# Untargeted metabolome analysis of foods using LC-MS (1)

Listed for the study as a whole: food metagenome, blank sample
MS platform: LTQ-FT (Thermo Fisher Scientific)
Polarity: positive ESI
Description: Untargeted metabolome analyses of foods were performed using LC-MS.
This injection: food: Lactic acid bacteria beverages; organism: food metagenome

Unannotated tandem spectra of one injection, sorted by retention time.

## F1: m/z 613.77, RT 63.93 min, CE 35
[604.3351,100]
[609.3502,55]
[433.5268,51]
[567.4882,49]
[595.2877,47]
[548.9966,47]
[515.0856,46]
[347.1073,33]
[578.4554,29]
[596.1921,27]
[523.5665,25]
[469.6728,25]
[441.5391,25]
[442.3972,23]
[431.1976,23]
[205.0656,22]
[488.1418,22]
[225.2328,18]

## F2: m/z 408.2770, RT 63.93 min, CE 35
[373.1355,100]
[391.2528,79]
[355.4277,54]
[359.1379,39]
[270.1150,34]
[298.9180,33]
[346.0471,32]
[220.2750,31]
[183.0827,20]
[315.2943,20]
[281.0511,18]
[349.6533,14]
[261.9505,14]
[173.1473,13]
[309.2920,12]
[316.1335,12]

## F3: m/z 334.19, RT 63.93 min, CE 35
[316.9633,100]
[285.3013,70]
[171.0193,69]
[263.1956,43]
[316.2065,42]
[192.9410,33]
[169.1661,26]
[302.9061,22]
[240.7835,19]
[122.9191,17]
[100.9751,15]
[167.0675,14]
[182.8860,11]
[289.2859,11]
[112.9576,8]
[177.0898,7]
[111.1069,7]
[154.8112,6]

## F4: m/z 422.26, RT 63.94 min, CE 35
[391.3985,100]
[405.3063,69]
[197.0592,58]
[386.9841,53]
[369.1187,40]
[337.3032,40]
[351.4332,34]
[377.1470,33]
[362.0664,32]
[206.9613,32]
[177.1401,29]
[229.0790,27]
[355.3227,27]
[215.1467,25]
[331.7027,20]
[381.0453,19]
[135.0135,17]
[141.0024,16]

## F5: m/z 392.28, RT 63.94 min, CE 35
[343.2230,100]
[148.9100,67]
[182.9904,57]
[374.1564,51]
[357.0905,45]
[261.8911,31]
[382.9942,27]
[193.2453,23]
[162.1679,21]
[207.1706,21]
[255.3173,21]
[166.8827,19]
[258.2274,18]
[150.0965,17]
[153.1241,17]
[167.8502,16]
[245.1455,13]
[375.0399,12]

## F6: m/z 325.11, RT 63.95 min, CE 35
[268.1586,100]
[269.1990,44]
[307.2798,17]
[288.7972,9]
[247.1816,2]
[271.0859,2]
[212.0678,2]
[283.1490,2]
[162.9798,2]
[209.2078,1]
[251.1809,1]
[229.2432,1]
[213.1000,1]

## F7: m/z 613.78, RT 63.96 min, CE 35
[477.2831,100]
[433.1406,49]
[482.3387,44]
[483.6880,35]
[447.6602,12]

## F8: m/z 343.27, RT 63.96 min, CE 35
[325.2900,100]
[297.0549,2]
[283.1690,2]
[300.9500,2]
[163.0246,2]
[141.0120,1]
[335.2790,1]
[122.9289,1]
[181.0569,1]
[285.1660,1]

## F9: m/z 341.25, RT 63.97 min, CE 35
[323.2863,100]
[247.1517,11]
[296.0868,6]
[280.9979,6]
[203.2471,5]
[319.6615,5]
[305.1267,5]
[149.0546,4]
[183.0226,3]
[189.1763,2]
[211.0790,2]
[217.2047,2]
[295.2592,2]
[166.9249,2]
[123.1288,2]
[165.1370,2]
[132.8645,2]
[121.1154,2]

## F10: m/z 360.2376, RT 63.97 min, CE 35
[342.1250,100]
[342.9042,28]
[311.2208,21]
[332.2770,20]
[270.9823,18]
[251.2791,16]
[207.0551,14]
[329.0156,12]
[253.1604,12]
[269.0571,12]
[241.0333,11]
[193.0646,10]
[209.1482,10]
[247.7802,10]
[191.2315,10]
[166.8279,9]
[325.2625,8]
[321.2847,8]

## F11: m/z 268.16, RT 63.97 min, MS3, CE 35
[212.0668,100]
[252.2306,12]
[120.9252,2]
[253.1472,2]
[161.7507,1]

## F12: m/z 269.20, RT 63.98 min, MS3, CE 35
[213.1791,100]
[253.1568,60]
[212.1619,32]

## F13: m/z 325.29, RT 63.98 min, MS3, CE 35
[307.1846,100]
[247.3538,34]
[211.0807,18]
[279.0247,14]
[225.3189,13]
[168.9524,12]
[245.1495,11]
[243.2846,10]
[159.1101,8]
[122.8582,8]
[99.6260,7]
[149.1432,7]
[274.7500,7]
[155.0729,6]
[171.1537,6]
[219.2182,5]
[137.2343,5]
[136.2166,5]

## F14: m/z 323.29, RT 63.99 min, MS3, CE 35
[161.0243,100]
[128.8888,67]
[143.0567,58]
[219.0468,57]
[153.0904,54]
[207.0524,50]
[307.0894,48]
[205.0963,44]

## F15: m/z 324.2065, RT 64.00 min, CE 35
[268.1613,100]
[212.0368,4]

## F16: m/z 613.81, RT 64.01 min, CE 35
[195.1022,100]
[181.2328,48]
[570.8049,41]
[549.2662,37]
[555.1142,27]

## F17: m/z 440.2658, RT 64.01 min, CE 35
[387.0482,100]
[350.2202,90]
[251.1221,75]
[429.3860,68]
[412.4695,60]
[351.1172,55]
[391.8315,52]
[297.1391,41]
[382.3761,31]
[163.2107,29]
[276.8965,29]
[423.3571,27]
[398.9434,20]
[422.0783,19]
[279.3513,19]
[176.8115,15]
[393.8264,12]
[207.2625,11]

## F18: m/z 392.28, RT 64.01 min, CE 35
[374.2261,100]
[361.2694,43]
[342.9584,40]
[380.7661,35]
[355.8131,27]
[336.8063,22]
[167.0228,19]
[199.1134,18]
[223.0470,14]
[279.3011,13]
[356.8825,11]
[375.1584,11]
[349.1292,10]
[167.9044,10]
[280.1010,9]
[127.0578,8]
[150.0229,6]
[160.8760,6]

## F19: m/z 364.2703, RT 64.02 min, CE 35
[347.1333,100]
[346.2487,65]
[305.0574,48]
[315.1350,47]
[327.9336,29]
[185.0915,26]
[311.1173,22]
[337.1260,18]
[202.9581,14]
[278.9656,13]
[190.9454,12]
[286.1896,12]
[328.8657,8]
[274.1342,7]
[123.0338,6]
[181.0933,5]
[113.0563,4]
[300.8790,4]

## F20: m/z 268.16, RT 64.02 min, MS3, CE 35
[212.0418,100]
[252.0774,4]
[121.1381,1]
[222.4971,1]
[224.1581,1]

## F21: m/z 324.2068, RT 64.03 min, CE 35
[268.2022,100]
[212.1588,2]

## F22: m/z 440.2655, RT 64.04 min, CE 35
[173.0302,100]
[405.2527,72]
[389.8905,69]
[256.9980,63]
[422.1963,62]
[331.8877,58]
[239.2535,43]
[423.1332,43]
[324.1879,41]
[391.1461,38]
[167.8818,31]
[387.4269,29]
[249.2330,28]
[407.7297,24]
[398.9505,23]
[380.1736,19]
[384.0216,19]
[261.3023,15]

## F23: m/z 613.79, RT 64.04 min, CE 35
[523.2176,100]
[568.1595,85]
[520.9333,73]
[596.1110,58]
[553.3737,50]
[371.2076,43]
[595.3881,43]
[353.2004,36]
[425.4760,25]

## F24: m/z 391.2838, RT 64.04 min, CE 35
[136.9338,100]
[199.1779,63]
[148.9349,53]
[343.1779,44]
[149.8203,40]
[162.0285,40]
[280.3336,21]

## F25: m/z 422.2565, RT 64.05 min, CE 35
[379.1527,100]
[341.2390,80]
[387.1447,51]
[337.3148,49]
[391.3492,48]
[271.2012,43]
[267.2624,40]
[372.6578,38]
[339.3090,30]
[160.9008,27]
[241.2993,25]
[219.0977,17]
[290.1656,11]
[234.9336,11]

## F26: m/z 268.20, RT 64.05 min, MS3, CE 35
[212.0858,100]
[252.2242,11]
[182.8772,2]
[166.3893,1]

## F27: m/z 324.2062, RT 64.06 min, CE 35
[268.2163,100]
[212.1179,3]
[306.2703,1]

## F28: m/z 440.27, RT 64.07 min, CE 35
[422.2946,100]
[241.1225,50]
[391.4517,50]
[353.3742,47]
[416.8158,45]
[261.0394,44]
[312.3790,40]
[370.2596,32]
[182.9561,32]
[301.1326,28]
[203.0807,21]
[350.3941,20]
[421.6923,20]
[405.0492,20]
[412.2765,19]
[283.3318,19]
[153.1060,17]
[197.2283,17]

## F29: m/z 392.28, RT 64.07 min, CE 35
[375.0559,100]
[279.9322,48]
[313.0140,34]
[343.2368,33]
[149.0595,32]
[356.7561,30]
[278.7064,21]
[164.9447,18]
[263.1449,16]
[159.0494,14]
[347.9456,14]
[372.4408,11]
[166.9525,11]
[161.0660,11]
[207.0876,8]

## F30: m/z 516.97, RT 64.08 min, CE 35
[507.5435,100]
[313.0218,99]
[368.8781,57]
[383.3862,51]
[411.8052,37]
[397.2341,32]
[418.1945,27]
[485.1006,26]
[448.7375,22]
[408.0357,17]
[195.1759,13]

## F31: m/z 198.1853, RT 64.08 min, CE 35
[180.0339,100]
[66.9121,53]
[82.9929,51]
[121.1200,50]
[81.0473,45]
[110.9882,44]
[170.1705,42]
[107.1217,38]
[96.8900,37]
[79.0030,33]
[95.0751,33]
[137.1330,25]
[180.9603,22]
[123.0007,15]
[93.0170,13]

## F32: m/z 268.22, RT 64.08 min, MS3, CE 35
[212.0106,100]
[252.2051,6]
[184.1391,1]

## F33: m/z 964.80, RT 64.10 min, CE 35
[576.3233,100]
[945.4044,60]
[347.1131,50]

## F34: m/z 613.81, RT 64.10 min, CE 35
[281.1981,100]
[582.2369,85]
[567.0634,59]
[515.4686,43]
[602.0712,39]
[506.5476,37]
[573.2870,25]
[595.6390,25]
[576.9565,24]
[322.9985,22]
[500.4899,22]
[483.2825,16]
[281.9941,14]

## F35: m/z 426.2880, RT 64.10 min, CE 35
[408.0272,100]
[363.0182,73]
[391.1746,72]
[352.2037,41]
[274.1237,37]
[387.8758,31]
[241.0294,22]
[367.6746,19]
[160.9779,10]

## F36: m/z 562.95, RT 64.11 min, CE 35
[263.2998,100]
[405.2515,81]
[202.0485,76]
[531.2196,76]
[225.2804,49]
[545.2231,48]
[202.9911,36]
[442.2305,31]

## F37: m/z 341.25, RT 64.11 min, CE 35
[323.2488,100]
[305.2928,18]
[209.0549,6]
[247.2229,6]
[295.2333,4]
[252.9251,4]
[133.1570,4]
[300.0848,4]
[142.9307,4]
[160.9984,3]
[187.1203,3]
[183.9117,3]
[138.9145,3]
[172.8491,3]
[197.1802,3]
[313.0340,3]
[271.1443,2]
[158.9953,2]

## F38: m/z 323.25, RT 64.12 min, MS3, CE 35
[305.3034,100]
[146.8783,61]
[175.0800,44]
[221.2916,38]
[128.8821,25]
[109.0070,23]
[95.1172,19]
[233.5303,19]
[179.2310,18]
[191.3746,18]
[247.3146,17]
[183.5560,16]
[169.0920,15]
[165.1476,13]
[276.8920,13]
[151.1025,10]
[100.0431,8]
[249.0850,7]

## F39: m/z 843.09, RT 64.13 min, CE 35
[407.2592,100]
[811.3784,83]
[807.4877,57]
[745.4658,36]
[705.2098,36]

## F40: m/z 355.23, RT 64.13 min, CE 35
[337.2798,100]
[313.6909,17]
[310.1234,9]
[225.1404,8]
[222.9091,6]
[331.7007,6]
[320.2357,5]
[181.0613,4]
[243.2999,4]
[308.9353,4]
[206.1015,3]
[239.2123,3]
[169.0388,3]
[215.0420,2]
[197.0267,2]
[281.2105,2]
[297.1870,2]
[189.1752,2]

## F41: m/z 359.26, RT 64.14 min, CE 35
[341.1952,100]
[312.9404,14]
[323.3492,12]
[342.3017,9]
[335.2225,7]
[255.1566,6]
[137.1279,6]
[238.2446,4]
[310.3867,4]
[317.7335,4]
[251.2000,3]
[339.2957,3]
[328.0782,2]
[299.2675,2]
[195.0581,1]
[245.0211,1]
[229.2867,1]
[186.9391,1]

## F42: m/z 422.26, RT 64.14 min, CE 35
[405.0843,100]
[404.0551,43]
[233.0592,29]
[391.2154,24]
[406.2810,17]
[381.3862,16]
[337.3088,12]
[355.3096,12]
[360.2769,11]

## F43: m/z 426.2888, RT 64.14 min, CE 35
[395.1681,100]
[416.6674,47]
[408.4793,43]
[409.7407,37]
[320.7719,16]
[156.9135,14]
[391.1721,12]

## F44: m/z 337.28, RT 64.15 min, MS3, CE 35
[318.9836,100]
[141.1319,22]
[217.3246,18]
[173.1767,13]
[145.0573,13]
[169.0869,12]
[300.7318,11]
[309.4272,11]
[225.1394,11]
[308.0774,10]
[137.1735,7]

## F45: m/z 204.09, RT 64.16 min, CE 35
[167.9141,100]
[143.9834,66]
[186.0720,42]
[113.9535,36]
[125.9641,32]
[137.8828,17]
[155.9288,13]
[95.9989,7]
[145.0298,6]
[150.0597,5]
[96.9378,4]
[127.0170,3]
[173.9846,3]
[108.9241,2]
[162.1695,2]
[194.9784,2]
[176.0454,2]
[67.9046,1]

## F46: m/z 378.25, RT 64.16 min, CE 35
[342.9842,100]
[360.0982,66]
[360.9592,63]
[316.3085,29]
[137.0406,28]
[145.0730,19]
[151.0712,17]
[243.7304,16]
[268.7160,14]
[289.2841,14]
[354.8170,14]
[139.1231,14]
[315.3580,13]
[249.2552,13]
[227.0143,12]
[171.0547,11]
[167.0688,10]
[147.1926,10]

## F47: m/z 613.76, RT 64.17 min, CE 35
[313.3767,100]
[595.4933,97]
[432.8096,91]
[578.2474,76]
[473.4014,66]
[419.0319,53]
[336.1198,51]
[569.3878,42]
[594.6273,42]
[499.4002,35]
[457.1500,20]
[522.0862,20]
[417.1446,18]
[525.4872,13]

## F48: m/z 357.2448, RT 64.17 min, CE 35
[339.3618,100]
[245.2965,4]
[340.2794,3]
[326.1298,2]
[321.3824,2]
[271.8629,2]
[157.9512,2]
[295.2416,2]
[323.0577,1]
[163.0712,1]
[230.2087,1]
[186.9937,1]

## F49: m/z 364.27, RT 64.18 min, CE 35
[346.1153,100]
[203.1463,66]
[274.2593,57]
[316.1746,48]
[315.0407,46]
[261.2128,44]
[239.3008,39]
[319.1394,39]
[121.1498,37]
[347.1927,33]
[234.1176,32]
[240.1027,25]
[273.0826,24]
[257.0608,22]
[152.0839,22]
[185.0197,17]
[292.0874,16]
[211.2510,15]

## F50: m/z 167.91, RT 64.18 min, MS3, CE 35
[126.0082,100]
[109.9994,61]
[137.9990,40]
[150.0602,34]
[108.9674,11]
[127.0970,7]
[107.9989,4]

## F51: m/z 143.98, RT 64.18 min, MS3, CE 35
[125.9203,100]

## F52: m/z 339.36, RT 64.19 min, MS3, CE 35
[321.2516,100]
[321.8615,14]
[121.3152,14]
[171.0306,12]
[125.2218,12]
[229.0765,7]
[281.2859,7]
[292.4521,6]
[307.4651,5]
[215.3247,5]
[203.1688,5]
[199.9440,4]
[245.3291,3]
[201.1797,2]
[275.1381,2]

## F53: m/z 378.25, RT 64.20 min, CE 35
[361.1717,100]
[328.8884,50]
[346.9296,45]
[359.8419,40]
[243.1226,18]
[190.9793,18]
[318.3045,18]
[185.0727,17]
[144.9747,16]
[310.7810,15]
[155.0587,15]
[201.0805,13]
[288.8670,13]
[213.0565,12]
[291.1337,11]
[164.9762,11]
[171.1050,11]
[288.1865,10]

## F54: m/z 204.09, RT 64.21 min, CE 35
[143.9391,100]
[167.9542,71]
[113.8762,43]
[125.9943,42]
[185.9875,40]
[138.0556,24]
[155.9936,16]
[95.9111,8]
[161.9694,6]
[150.0838,5]
[145.1138,3]
[127.0308,3]
[187.0371,3]
[162.9484,2]
[96.9580,2]
[173.8471,1]
[169.1042,1]

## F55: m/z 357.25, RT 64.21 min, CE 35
[339.2476,100]
[321.1694,14]
[329.9193,8]
[240.1874,5]
[340.2948,5]
[297.0942,4]
[312.3090,4]
[338.4185,3]
[334.0114,3]
[256.1622,2]
[169.1960,2]
[222.9912,2]
[157.1075,1]
[107.1170,1]
[254.9967,1]
[141.1521,1]
[308.8200,1]
[203.1053,1]

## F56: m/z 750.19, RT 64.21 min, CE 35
[406.9029,100]
[635.7037,100]
[732.3260,76]
[629.0880,46]
[213.1910,32]

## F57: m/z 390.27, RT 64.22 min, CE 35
[341.1407,100]
[355.2125,49]
[373.3056,35]
[372.2937,19]
[251.2575,17]
[181.1299,9]
[358.8581,8]
[157.0925,7]
[255.2889,6]
[271.0970,5]
[330.1872,4]
[326.9644,4]
[305.1600,3]
[219.2630,3]
[347.2959,2]

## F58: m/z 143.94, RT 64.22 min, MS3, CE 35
[126.0271,100]

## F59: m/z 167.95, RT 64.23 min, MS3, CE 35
[109.9883,100]
[125.9672,86]
[149.9614,58]
[137.9694,41]
[139.9785,14]
[79.9275,9]
[107.6353,4]
[122.0396,4]
[123.9634,4]
[126.8837,3]

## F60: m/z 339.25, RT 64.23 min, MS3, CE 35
[321.3195,100]
[303.3797,24]
[245.3139,21]
[141.0043,13]
[241.0107,13]
[227.1153,11]
[134.9317,9]
[145.0778,9]
[201.1770,8]
[253.3569,7]
[189.2298,7]
[297.4465,7]
[229.0607,7]
[108.9876,6]
[255.0822,5]
[268.8291,5]
[123.1141,4]
[226.2255,4]
